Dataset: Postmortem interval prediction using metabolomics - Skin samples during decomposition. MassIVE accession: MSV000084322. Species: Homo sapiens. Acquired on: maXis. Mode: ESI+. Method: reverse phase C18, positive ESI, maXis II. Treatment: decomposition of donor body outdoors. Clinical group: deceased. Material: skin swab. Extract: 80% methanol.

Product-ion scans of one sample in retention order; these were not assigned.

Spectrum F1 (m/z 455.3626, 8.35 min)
(455.3661) 100
(453.3805) 32
(440.3592) 19
(438.3758) 21
(437.4686) 16
(436.2740) 17
(435.3708) 16
(419.3846) 19
(413.2693) 30
(397.3352) 15
(367.3316) 26
(363.2800) 17
(353.3050) 21
(314.2538) 23
(295.1375) 17
(281.2502) 15
(261.2554) 21
(240.1458) 20
(205.1655) 21
(187.1485) 18
(181.1145) 21
(174.1249) 17
(163.0772) 15
(153.1243) 28
(139.1437) 15
(137.0069) 26
(111.1256) 24
(111.0805) 28

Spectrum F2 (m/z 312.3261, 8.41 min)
(312.3215) 100
(310.2816) 20
(290.1118) 22
(200.2087) 29
(127.0698) 25
(97.1040) 32

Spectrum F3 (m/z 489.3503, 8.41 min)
(489.3485) 100
(487.3639) 16
(487.2620) 6
(484.9843) 6
(471.3117) 8
(469.3633) 10
(452.3680) 12
(451.3751) 14
(447.3166) 8
(422.4564) 9
(413.3604) 8
(373.2133) 6
(349.2466) 7
(343.2295) 10
(333.1963) 11
(249.1880) 10
(235.1156) 10
(234.1233) 10
(233.1835) 10
(233.1148) 47
(233.0808) 11
(233.0336) 14
(204.1088) 6
(195.0868) 7
(193.1990) 18
(189.0921) 10
(177.0925) 17
(101.0671) 20

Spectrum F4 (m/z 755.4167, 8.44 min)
(753.5375) 82
(740.5513) 19
(711.9454) 25
(679.4779) 25
(579.4767) 25
(578.4915) 28
(553.8479) 22
(479.2026) 22
(464.2405) 24
(435.2759) 25
(415.2924) 23
(384.2086) 27
(368.3286) 22
(367.2686) 27
(366.1363) 47
(366.1045) 35
(365.1404) 100
(343.3189) 22
(331.2237) 20
(329.2780) 33
(291.0612) 23
(263.1548) 27
(261.1312) 19
(233.0850) 21
(201.0517) 26
(181.0880) 23
(177.1686) 20
(156.0731) 28

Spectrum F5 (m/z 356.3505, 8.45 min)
(328.3492) 24
(311.2995) 88
(279.2567) 58
(100.0700) 96
(97.1001) 100

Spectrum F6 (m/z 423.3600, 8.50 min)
(421.2973) 59
(407.3783) 45
(405.3604) 97
(404.3336) 56
(385.2627) 50
(367.2144) 44
(367.1210) 42
(349.1763) 58
(337.1160) 47
(297.2433) 52
(293.0989) 42
(285.2292) 50
(257.1398) 76
(239.1594) 57
(232.2132) 63
(225.1420) 47
(217.1990) 45
(211.1467) 46
(203.1775) 50
(181.9950) 43
(177.1576) 100
(175.1499) 42
(167.1079) 49
(163.1521) 45
(141.0989) 42
(140.0346) 42
(111.0872) 83
(82.0775) 68

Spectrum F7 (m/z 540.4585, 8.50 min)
(540.4577) 100
(538.4564) 6
(538.4198) 8
(538.3899) 9
(523.4647) 9
(522.4196) 10
(519.3679) 5
(491.7997) 6
(474.3631) 6
(341.3054) 7
(294.1985) 5
(282.3066) 6
(282.2814) 13
(281.2962) 6
(255.2370) 5
(249.1875) 15
(211.1681) 8
(209.1184) 9
(174.1097) 15
(164.1186) 7
(156.0977) 21
(138.0912) 22
(126.0852) 10
(111.0632) 7
(97.1026) 10
(97.0811) 8
(95.0895) 10
(95.0527) 10

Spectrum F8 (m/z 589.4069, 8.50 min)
(589.4020) 100
(587.4020) 33
(569.4698) 31
(428.3285) 22
(419.2819) 24
(398.3704) 20
(337.0966) 20
(333.1304) 17
(331.1031) 19
(304.1528) 18
(303.0891) 26
(290.2473) 18
(287.1938) 25
(280.2596) 21
(267.1849) 19
(251.0863) 20
(239.1777) 21
(227.2107) 20
(212.1040) 24
(197.1585) 22
(185.1513) 20
(181.0869) 32
(180.1535) 30
(173.0991) 21
(147.1147) 20
(141.1237) 22
(125.0884) 22
(121.0849) 23

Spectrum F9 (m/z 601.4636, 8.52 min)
(601.4601) 100
(599.4230) 6
(586.9343) 2
(584.4764) 3
(582.4992) 2
(483.3962) 3
(413.3881) 2
(412.3570) 3
(393.2228) 3
(345.2132) 2
(325.3208) 2
(299.2676) 3
(293.2035) 2
(279.2245) 2
(259.0569) 2
(255.2232) 4
(248.1732) 3
(245.1079) 2
(237.0021) 2
(231.0998) 2
(226.1261) 2
(191.1189) 2
(190.1173) 3
(187.0569) 2
(172.0955) 4
(154.0963) 2
(137.0657) 2
(125.0575) 2

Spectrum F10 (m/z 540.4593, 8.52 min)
(540.4587) 100
(538.3795) 13
(537.4595) 9
(537.4086) 12
(523.3992) 28
(522.4380) 17
(504.4538) 12
(501.9245) 9
(499.3153) 9
(426.3849) 11
(384.3486) 9
(282.2619) 22
(261.1371) 9
(250.1599) 14
(227.1158) 9
(223.0938) 14
(187.1318) 11
(185.1165) 11
(183.0836) 9
(177.0958) 15
(174.1180) 12
(167.1092) 22
(164.1477) 9
(144.1042) 8
(138.1012) 10
(137.1042) 11
(97.0644) 11
(95.0861) 18

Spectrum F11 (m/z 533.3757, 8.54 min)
(533.3835) 100
(531.4913) 4
(531.3812) 10
(531.3412) 5
(530.4556) 5
(433.3792) 6
(411.3684) 6
(341.3298) 5
(332.2357) 4
(317.2841) 5
(315.3005) 4
(297.2435) 6
(283.1847) 4
(278.2444) 4
(277.1409) 5
(266.1738) 4
(251.1332) 4
(247.2068) 4
(227.0837) 4
(219.0986) 4
(213.0919) 5
(185.1105) 4
(177.0964) 5
(158.0915) 6
(133.0806) 6
(127.1348) 6
(127.0648) 5
(107.0701) 5

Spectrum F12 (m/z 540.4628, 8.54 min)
(540.4615) 100
(538.5698) 7
(538.5389) 9
(537.5405) 7
(537.4041) 11
(522.4259) 15
(481.3759) 9
(385.3481) 7
(377.2995) 7
(322.3901) 12
(309.2747) 7
(297.2325) 7
(286.1422) 7
(277.1915) 7
(256.2012) 6
(234.0962) 9
(219.2076) 6
(211.1597) 7
(193.0850) 8
(175.1186) 7
(174.1196) 7
(161.1360) 8
(138.0938) 9
(117.0999) 7
(110.1048) 8
(109.1090) 7
(107.0861) 9
(98.1005) 9

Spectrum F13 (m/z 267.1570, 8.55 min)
(267.1546) 100
(250.1512) 12

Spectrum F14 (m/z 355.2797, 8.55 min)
(353.3042) 37
(353.2555) 59
(337.1702) 72
(335.3077) 53
(256.1891) 49
(247.2400) 61
(246.1420) 71
(222.0546) 67
(170.1543) 89
(83.0848) 100

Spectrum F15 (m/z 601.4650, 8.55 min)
(601.4619) 100
(599.4092) 38
(598.4286) 39
(598.3888) 17
(584.4793) 19
(566.4272) 18
(475.2668) 17
(435.3409) 20
(427.3512) 20
(365.1230) 43
(345.2155) 50
(321.2194) 18
(319.2011) 28
(305.1561) 26
(293.2902) 23
(284.3007) 23
(261.1957) 23
(261.1463) 18
(256.2417) 22
(255.2366) 26
(237.1568) 21
(233.1653) 21
(229.1647) 18
(224.1252) 21
(206.1095) 26
(205.1747) 24
(117.0986) 21
(111.1214) 22

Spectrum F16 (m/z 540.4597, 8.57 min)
(538.4471) 51
(537.5472) 75
(537.3997) 50
(537.3043) 39
(522.4448) 72
(505.3950) 38
(496.3858) 42
(474.4231) 40
(464.3530) 55
(407.3367) 57
(379.3397) 67
(378.3797) 54
(337.0618) 38
(293.2174) 44
(282.2789) 75
(263.2385) 46
(261.1274) 39
(235.1107) 46
(207.1388) 57
(197.0902) 42
(186.1427) 40
(181.2056) 42
(174.1137) 51
(156.1099) 100
(111.0805) 57
(101.0653) 60
(95.0540) 44
(94.0516) 55

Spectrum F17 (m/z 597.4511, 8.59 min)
(597.4457) 8
(595.4293) 5
(595.3944) 6
(579.3212) 5
(578.4896) 5
(456.3629) 6
(431.4213) 7
(425.3693) 8
(425.3403) 5
(424.3625) 25
(423.3610) 100
(413.3985) 6
(375.1096) 7
(373.2004) 6
(364.3205) 6
(339.2211) 5
(309.2638) 12
(299.2626) 8
(278.1661) 5
(253.1890) 5
(243.1391) 5
(241.1955) 6
(239.1596) 5
(227.1266) 5
(202.1384) 6
(176.1317) 9
(175.1467) 5
(142.0643) 5

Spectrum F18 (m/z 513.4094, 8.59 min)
(513.4025) 100
(511.3597) 10
(510.3887) 14
(495.4048) 7
(494.4043) 8
(493.3742) 18
(493.2800) 4
(479.3511) 6
(449.4184) 4
(413.3642) 7
(411.3675) 9
(394.3522) 6
(392.3882) 9
(340.2738) 6
(325.2396) 7
(299.2571) 15
(289.1992) 8
(261.1717) 9
(235.1358) 6
(211.1831) 11
(209.1183) 17
(189.0313) 7
(183.0786) 9
(179.1023) 9
(158.1183) 8
(117.0735) 5
(97.1021) 9
(95.0881) 10

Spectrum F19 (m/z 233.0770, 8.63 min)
(233.0733) 100
(179.1146) 4

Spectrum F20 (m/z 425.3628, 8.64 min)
(425.3574) 100
(423.3744) 12
(407.3632) 13
(381.3324) 9
(367.1885) 12
(357.2762) 8
(349.1839) 10
(341.2142) 9
(319.2778) 7
(293.1032) 9
(273.2544) 11
(269.2301) 8
(253.1949) 9
(243.1586) 8
(230.2079) 7
(205.2045) 9
(198.9908) 8
(188.1775) 8
(185.1304) 8
(180.9882) 13
(180.9469) 8
(173.1277) 7
(149.1077) 11
(131.0639) 10
(125.1340) 8
(109.0993) 11
(106.0792) 9
(106.0412) 8

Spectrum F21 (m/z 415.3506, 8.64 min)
(415.3453) 100
(413.3841) 18
(413.3318) 12
(413.2380) 8
(397.3961) 11
(397.3519) 8
(395.3604) 23
(395.1667) 8
(378.2200) 7
(369.3344) 8
(345.2857) 9
(309.2415) 7
(287.2737) 8
(257.1899) 10
(255.2027) 8
(229.1980) 7
(222.1629) 9
(217.1776) 8
(203.1820) 7
(199.1511) 8
(186.1418) 10
(185.1001) 8
(161.1255) 8
(160.0765) 7
(125.1223) 10
(119.0515) 8
(109.1000) 12
(85.1019) 8

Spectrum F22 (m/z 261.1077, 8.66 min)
(261.1806) 7
(261.1064) 100
(261.0516) 9

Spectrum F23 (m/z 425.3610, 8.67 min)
(425.3571) 100
(423.3647) 30
(423.2003) 10
(407.3403) 8
(405.3624) 10
(389.3209) 12
(329.2563) 11
(293.1136) 10
(250.1605) 9
(219.1833) 9
(217.1779) 14
(198.9942) 8
(187.1118) 9
(185.1315) 12
(182.0012) 10
(180.9852) 37
(175.1248) 9
(173.1242) 8
(171.0940) 13
(170.1628) 10
(165.1135) 10
(153.1667) 9
(151.1419) 11
(148.1233) 12
(147.0391) 9
(117.0887) 9
(111.1148) 15
(95.0846) 8

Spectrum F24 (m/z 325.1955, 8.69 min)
(323.1786) 42
(269.1154) 67
(266.1873) 41
(175.1388) 73
(174.1117) 29
(95.0922) 100

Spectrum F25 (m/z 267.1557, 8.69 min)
(267.1520) 100
(251.2013) 9
(248.1871) 14
(231.1205) 5
(222.2441) 22
(159.1130) 11
(139.0708) 18
(105.0733) 15
(101.0976) 13

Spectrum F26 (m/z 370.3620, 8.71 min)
(370.3635) 100
(368.4138) 3
(368.3871) 2
(368.3061) 6
(368.1538) 3
(357.0600) 9
(352.3889) 6
(352.3299) 6
(339.0341) 6
(255.2067) 9
(215.1598) 7
(155.0900) 7
(131.9941) 7
(123.1214) 7

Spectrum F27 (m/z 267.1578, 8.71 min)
(251.0216) 45
(248.1781) 100
(171.1955) 29

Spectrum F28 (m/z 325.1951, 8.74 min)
(325.1989) 100
(323.2585) 7
(323.1820) 10
(275.2640) 8
(229.1349) 10
(156.9878) 8

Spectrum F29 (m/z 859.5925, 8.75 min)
(857.6746) 11
(442.2979) 36
(441.2943) 100
(441.2239) 12
(441.1414) 5

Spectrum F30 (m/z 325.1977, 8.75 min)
(325.1989) 100
(277.0834) 3
(246.0112) 7
(211.0669) 6
(185.8037) 3
(100.0737) 9

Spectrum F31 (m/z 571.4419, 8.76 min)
(571.4467) 100
(569.4363) 41
(553.4456) 20
(552.2390) 10
(531.2591) 9
(466.2741) 10
(420.3242) 12
(318.1734) 11
(317.1592) 37
(296.1853) 12
(294.9345) 11
(289.1788) 11
(284.2863) 10
(279.1943) 22
(278.1856) 9
(277.1582) 14
(261.1797) 15
(261.1396) 11
(241.0944) 13
(227.1424) 9
(220.2080) 9
(199.1528) 11
(195.1020) 10
(190.0992) 11
(189.1644) 10
(159.0950) 10
(145.0795) 10
(99.0445) 12

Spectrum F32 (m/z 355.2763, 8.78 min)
(355.2741) 100
(353.3622) 9
(353.3206) 4
(353.2885) 7
(337.1992) 10
(336.2197) 12
(333.1774) 10
(245.2116) 9
(241.1845) 8
(240.0481) 6
(120.8971) 9
(109.1054) 16

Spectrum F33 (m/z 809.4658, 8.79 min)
(809.4691) 100
(807.5791) 27
(807.5206) 21
(807.4672) 19
(806.5828) 16
(805.5958) 16
(805.4916) 16
(769.5831) 15
(737.4146) 17
(679.3076) 12
(679.1706) 15
(673.4852) 22
(664.1674) 15
(579.2243) 12
(577.2490) 12
(557.3270) 12
(524.2183) 15
(441.3044) 14
(365.0034) 14
(337.0140) 13
(283.2545) 12
(225.2233) 12
(209.1480) 12
(184.0527) 13
(175.1370) 11
(167.1046) 12
(167.0757) 13
(163.1131) 13

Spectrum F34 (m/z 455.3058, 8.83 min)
(455.3111) 100
(453.3564) 13
(453.3093) 4
(453.2813) 4
(453.2178) 4
(452.3808) 4
(449.7541) 2
(438.3966) 6
(438.3503) 8
(437.4192) 4
(407.3631) 4
(396.3637) 5
(393.3321) 5
(341.3244) 7
(327.2146) 4
(315.1519) 3
(309.1696) 9
(291.2823) 3
(287.2537) 3
(276.7977) 3
(253.1625) 5
(243.2113) 4
(196.1222) 6
(174.9883) 3
(137.1189) 6
(123.1057) 7

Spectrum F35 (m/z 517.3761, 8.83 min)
(515.4108) 6
(515.3475) 18
(514.3357) 12
(497.4090) 5
(479.4113) 5
(436.3351) 5
(390.3235) 7
(389.8320) 5
(333.2888) 7
(280.3027) 10
(277.1001) 7
(250.1799) 9
(235.1285) 13
(234.1194) 8
(233.1119) 100
(225.0124) 9
(213.1435) 7
(212.1379) 10
(183.1529) 8
(129.0564) 6
(101.0614) 11

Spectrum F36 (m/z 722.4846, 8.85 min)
(720.5728) 5
(685.4337) 18
(685.3682) 5
(665.4453) 13
(664.4476) 44
(664.3300) 4
(664.2537) 4
(663.4537) 100
(608.3905) 14
(607.3798) 22
(552.3246) 17
(551.3263) 25
(496.2488) 14
(495.2624) 36
(440.2050) 13
(439.1949) 45
(411.3539) 4
(384.1421) 5
(384.1277) 4
(383.1369) 23
(328.0790) 4
(327.0689) 19
(307.1214) 5
(261.1073) 5
(251.0538) 6
(130.1692) 4

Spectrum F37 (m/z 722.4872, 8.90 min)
(685.4374) 25
(665.4498) 8
(664.4538) 42
(664.3359) 6
(663.4510) 100
(608.3647) 10
(607.3864) 32
(552.3214) 16
(551.3270) 30
(551.2610) 6
(496.2595) 19
(495.2603) 42
(440.2127) 11
(439.2008) 35
(384.1271) 7
(383.1367) 29
(327.0698) 26
(251.0341) 7

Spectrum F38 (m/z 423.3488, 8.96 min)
(423.3463) 100
(421.8245) 9
(421.3448) 5
(421.2736) 5
(407.3423) 6
(384.3882) 7
(367.2062) 11
(365.1418) 7
(352.1725) 5
(313.2520) 5
(311.1313) 7
(308.3357) 10
(301.2944) 11
(293.2001) 8
(293.1098) 7
(286.2718) 9
(248.2433) 10
(199.0032) 6
(198.9789) 11
(187.1452) 9
(182.1079) 7
(181.9918) 6
(180.9812) 26
(177.1712) 5
(175.1474) 11
(155.0818) 7
(153.0409) 8
(111.0505) 11

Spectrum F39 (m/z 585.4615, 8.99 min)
(585.4653) 68
(583.4594) 17
(583.4208) 10
(582.5230) 10
(412.3578) 56
(412.2911) 8
(411.3634) 100
(411.3033) 16
(399.3517) 5
(398.3747) 6
(398.3404) 11
(397.3301) 25
(383.3419) 5
(317.1727) 7
(317.1380) 11
(303.1537) 6
(289.2718) 7
(269.1635) 7
(263.0299) 5
(260.2362) 7
(241.1464) 5
(207.2068) 5
(190.1140) 5
(189.1526) 9
(188.1646) 7
(165.1031) 8
(125.0452) 6
(81.0520) 7

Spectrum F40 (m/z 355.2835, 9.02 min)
(353.3032) 71
(296.3103) 100
(222.0010) 57

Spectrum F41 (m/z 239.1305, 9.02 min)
(163.0677) 100

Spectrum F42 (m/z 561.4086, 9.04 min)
(561.4161) 100
(559.4404) 17
(559.3991) 17
(542.5309) 14
(524.4348) 15
(477.3735) 12
(431.3859) 10
(428.2920) 11
(371.0783) 12
(337.0869) 13
(279.1785) 11
(269.1810) 15
(261.1241) 9
(259.1715) 20
(257.1546) 12
(253.7785) 12
(239.1216) 11
(237.1471) 14
(235.1282) 16
(199.1592) 13
(191.1468) 11
(187.1494) 14
(185.1539) 12
(177.1029) 17
(141.0875) 14
(124.0517) 21
(107.0895) 14
(81.0647) 20

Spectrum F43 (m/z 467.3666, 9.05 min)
(467.3716) 100
(465.4483) 3
(465.3739) 2
(465.2469) 2
(463.8539) 1
(461.5396) 2
(448.4305) 2
(393.3181) 4
(375.9747) 2
(367.6879) 2
(353.1858) 2
(337.1026) 2
(283.1764) 1
(267.2534) 2
(231.2211) 2
(230.0939) 1
(223.2771) 1
(210.0609) 2
(97.0683) 2

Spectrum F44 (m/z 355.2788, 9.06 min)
(355.2760) 100
(353.2613) 10
(353.2381) 14
(335.2784) 8
(255.2756) 20
(223.0303) 12
(127.1203) 12
(119.0405) 16
(109.0849) 12

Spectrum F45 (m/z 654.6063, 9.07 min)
(654.6033) 20
(652.5314) 11
(652.4815) 10
(651.5558) 6
(636.5085) 5
(454.4469) 5
(423.3404) 5
(412.3656) 24
(411.3606) 100
(411.2994) 8
(411.2600) 12
(401.2334) 8
(398.3574) 6
(379.2446) 5
(373.2624) 6
(338.0905) 6
(337.0976) 23
(309.0661) 5
(305.2068) 5
(298.2739) 5
(281.2604) 4
(280.2579) 9
(263.2324) 5
(262.2522) 21
(245.2247) 6
(236.2386) 5
(179.1694) 6
(95.0515) 5

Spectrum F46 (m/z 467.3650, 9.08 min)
(467.3680) 100
(465.3897) 2
(464.4049) 2
(464.2426) 1
(461.8317) 1
(450.2461) 2
(449.4152) 1
(448.3873) 2
(447.3543) 2
(446.4112) 1
(429.3905) 1
(424.2750) 2
(393.3420) 3
(393.3179) 4
(384.2079) 2
(377.3011) 1
(353.3306) 3
(329.1698) 1
(300.0553) 3
(239.0356) 2
(209.1218) 2
(197.1210) 3
(195.1140) 2
(183.1761) 1
(168.0786) 2
(165.1271) 1
(131.1359) 1

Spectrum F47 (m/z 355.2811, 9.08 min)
(351.8227) 100
(256.7218) 61
(241.1790) 66
(222.0550) 74
(167.1512) 71

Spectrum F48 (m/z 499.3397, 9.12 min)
(499.3425) 100
(497.4181) 41
(496.8441) 4
(496.3781) 7
(479.4025) 5
(479.3492) 9
(465.3831) 7
(461.2734) 5
(440.3563) 2
(440.2178) 5
(401.3049) 6
(381.3536) 8
(329.3175) 6
(327.2026) 5
(313.2765) 6
(313.2469) 4
(311.2931) 5
(271.2447) 7
(267.2304) 5
(239.1017) 5
(227.1816) 6
(224.1694) 5
(187.1388) 8
(147.1085) 7
(137.1286) 12
(133.1064) 3
(131.0870) 6
(98.1076) 5

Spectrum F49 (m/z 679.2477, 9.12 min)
(677.5067) 9
(676.4821) 17
(551.5211) 7
(439.1927) 12
(425.1620) 9
(374.1677) 8
(368.2339) 8
(366.1292) 49
(365.1241) 100
(365.0425) 15
(338.1164) 16
(337.0988) 66
(335.2064) 8
(305.2152) 9
(287.1917) 11
(281.1414) 8
(278.1648) 8
(269.1901) 10
(267.2652) 9
(267.1139) 9
(243.0685) 9
(233.1083) 13
(233.0764) 10
(218.1913) 10
(189.1273) 8
(117.0926) 8
(103.0658) 9
(100.0466) 13

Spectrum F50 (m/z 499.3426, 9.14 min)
(499.3455) 100
(497.3943) 19
(496.3414) 2
(496.3051) 3
(482.4776) 4
(482.4473) 4
(479.3221) 4
(476.3664) 5
(464.4409) 2
(453.4315) 4
(441.3639) 4
(441.3297) 3
(399.4005) 5
(396.3883) 3
(366.1451) 3
(349.2800) 3
(312.9205) 4
(297.1436) 6
(261.1227) 7
(261.0898) 5
(215.1671) 4
(215.0813) 2
(199.1326) 3
(171.0212) 5
(147.0610) 4
(143.0471) 4
(105.0756) 6
(97.0397) 11

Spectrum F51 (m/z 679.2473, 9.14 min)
(677.5664) 21
(677.4919) 8
(676.6130) 11
(661.5006) 8
(643.4319) 9
(477.2278) 8
(383.1400) 11
(379.1956) 7
(377.2326) 8
(368.1248) 7
(366.1381) 24
(365.1356) 100
(365.0410) 8
(338.1061) 18
(337.1067) 72
(336.9833) 18
(331.2052) 7
(278.1349) 7
(275.1739) 10
(257.1348) 8
(241.2152) 9
(241.1439) 7
(233.0766) 9
(199.1621) 7
(177.1097) 7
(161.1353) 9
(101.0702) 7
(83.0744) 7
